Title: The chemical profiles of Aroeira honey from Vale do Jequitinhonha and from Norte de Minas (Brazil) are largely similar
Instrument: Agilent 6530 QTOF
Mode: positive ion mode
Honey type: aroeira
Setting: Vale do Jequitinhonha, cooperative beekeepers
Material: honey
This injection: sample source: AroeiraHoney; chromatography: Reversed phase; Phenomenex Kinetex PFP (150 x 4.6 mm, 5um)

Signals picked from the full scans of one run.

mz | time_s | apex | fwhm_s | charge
127.007 | 552 | 5.0e3 | 3 | -
195.157 | 552 | 7.8e3 | 5 | -
229.097 | 553 | 9.3e3 | 4 | 1
225.110 | 555 | 1.9e4 | 4 | 1
285.124 | 556 | 1.1e4 | 4 | 1
209.115 | 557 | 1.7e4 | 4 | 1
215.082 | 558 | 6.7e3 | 5 | 1
144.081 | 561 | 2.6e4 | 4 | 1
381.118 | 561 | 6.6e3 | 7 | -
135.044 | 562 | 7.5e4 | 5 | 1
225.014 | 562 | 1.2e4 | 5 | 1
194.975 | 562 | 5.7e3 | 5 | 1
107.049 | 562 | 5.2e3 | 5 | -
351.105 | 562 | 5.8e3 | 7 | -
409.184 | 563 | 1.4e4 | 4 | 1
218.997 | 563 | 6.4e3 | 5 | -
359.131 | 563 | 8.0e3 | 4 | 1
273.123 | 564 | 5.1e3 | 6 | 1
393.210 | 565 | 1.6e4 | 4 | 1
323.111 | 566 | 1.0e4 | 4 | -
333.152 | 567 | 1.9e4 | 4 | 1
273.095 | 567 | 8.8e3 | 7 | -
330.171 | 568 | 7.2e3 | 4 | 1
287.140 | 568 | 2.7e4 | 4 | 1
269.129 | 568 | 5.8e3 | 4 | -
409.184 | 570 | 9.0e3 | 4 | -
302.140 | 570 | 5.0e3 | 15 | -
215.125 | 570 | 4.9e3 | 21 | 1
272.092 | 570 | 1.7e4 | 4 | -
323.110 | 574 | 7.6e3 | 4 | 1
144.044 | 575 | 1.8e4 | 5 | 1
190.050 | 575 | 1.1e4 | 5 | 1
457.197 | 576 | 6.2e3 | 9 | 1
144.081 | 577 | 4.0e4 | 4 | 1
146.060 | 577 | 9.3e3 | 4 | -
283.108 | 579 | 1.7e4 | 41 | -
144.174 | 580 | 2.5e4 | 12 | 1
171.091 | 581 | 7.8e3 | 5 | 1
199.086 | 581 | 1.2e4 | 4 | 1
181.076 | 582 | 8.0e3 | 4 | 1
169.076 | 582 | 1.8e5 | 4 | 1
309.124 | 582 | 1.2e4 | 4 | 1
149.096 | 586 | 6.4e3 | 4 | 1
371.167 | 587 | 7.6e3 | 5 | 1
437.236 | 587 | 1.6e4 | 4 | 1
195.093 | 588 | 6.2e3 | 4 | 1
367.078 | 588 | 5.8e3 | 6 | 1
311.113 | 588 | 5.6e3 | 5 | -
351.105 | 588 | 5.6e4 | 5 | 1
121.064 | 588 | 2.5e4 | 5 | 1
243.113 | 588 | 1.7e4 | 4 | 1
384.155 | 590 | 6.5e3 | 4 | 1
273.123 | 592 | 5.9e3 | 4 | 1
339.134 | 593 | 2.5e4 | 4 | 1
377.178 | 595 | 1.4e4 | 4 | 1
174.055 | 595 | 8.5e3 | 5 | 1
249.110 | 595 | 1.5e4 | 5 | 1
209.117 | 595 | 8.3e3 | 6 | -
337.090 | 597 | 6.8e3 | 5 | 1
295.144 | 598 | 1.8e4 | 4 | 1
324.124 | 599 | 1.2e4 | 4 | 1
158.060 | 599 | 6.7e3 | 5 | -
130.065 | 599 | 7.1e3 | 13 | -
317.121 | 601 | 1.5e4 | 4 | 1
170.057 | 604 | 1.9e4 | 4 | 1
121.064 | 604 | 2.6e4 | 8 | 1
397.140 | 604 | 7.0e3 | 5 | 1
271.086 | 606 | 6.0e3 | 4 | 1
339.134 | 606 | 4.9e5 | 4 | 1
361.116 | 606 | 1.5e4 | 4 | 1
293.128 | 606 | 7.8e3 | 3 | 1
175.086 | 606 | 5.1e3 | 4 | -
351.105 | 607 | 5.7e4 | 8 | 1
367.077 | 607 | 5.5e3 | 8 | 1
311.114 | 607 | 9.2e3 | 7 | 1
481.263 | 608 | 1.2e4 | 4 | 1
120.081 | 608 | 8.4e3 | 5 | -
342.170 | 609 | 1.0e4 | 4 | 1
121.051 | 611 | 6.7e3 | 7 | -
371.167 | 612 | 9.4e3 | 5 | 1
269.129 | 615 | 7.6e3 | 4 | 1
337.089 | 616 | 1.1e4 | 6 | 1
324.123 | 616 | 1.1e4 | 4 | 1
172.039 | 616 | 6.7e3 | 5 | 1
207.137 | 617 | 1.1e4 | 4 | 1
247.130 | 617 | 9.4e3 | 4 | 1
158.059 | 617 | 7.0e3 | 5 | -
123.080 | 617 | 6.9e3 | 5 | 1
149.095 | 617 | 6.2e3 | 5 | 1
135.043 | 617 | 4.8e3 | 9 | 1
421.205 | 618 | 1.1e4 | 4 | 1
121.063 | 619 | 1.2e4 | 5 | -
226.097 | 619 | 6.3e3 | 4 | -
213.102 | 621 | 1.1e4 | 4 | 1
195.091 | 621 | 9.1e3 | 4 | -
283.107 | 622 | 8.7e3 | 4 | 1
207.138 | 624 | 7.8e3 | 7 | 1
525.289 | 626 | 1.1e4 | 4 | 1
355.173 | 626 | 1.1e4 | 6 | -
183.091 | 626 | 1.2e4 | 6 | -
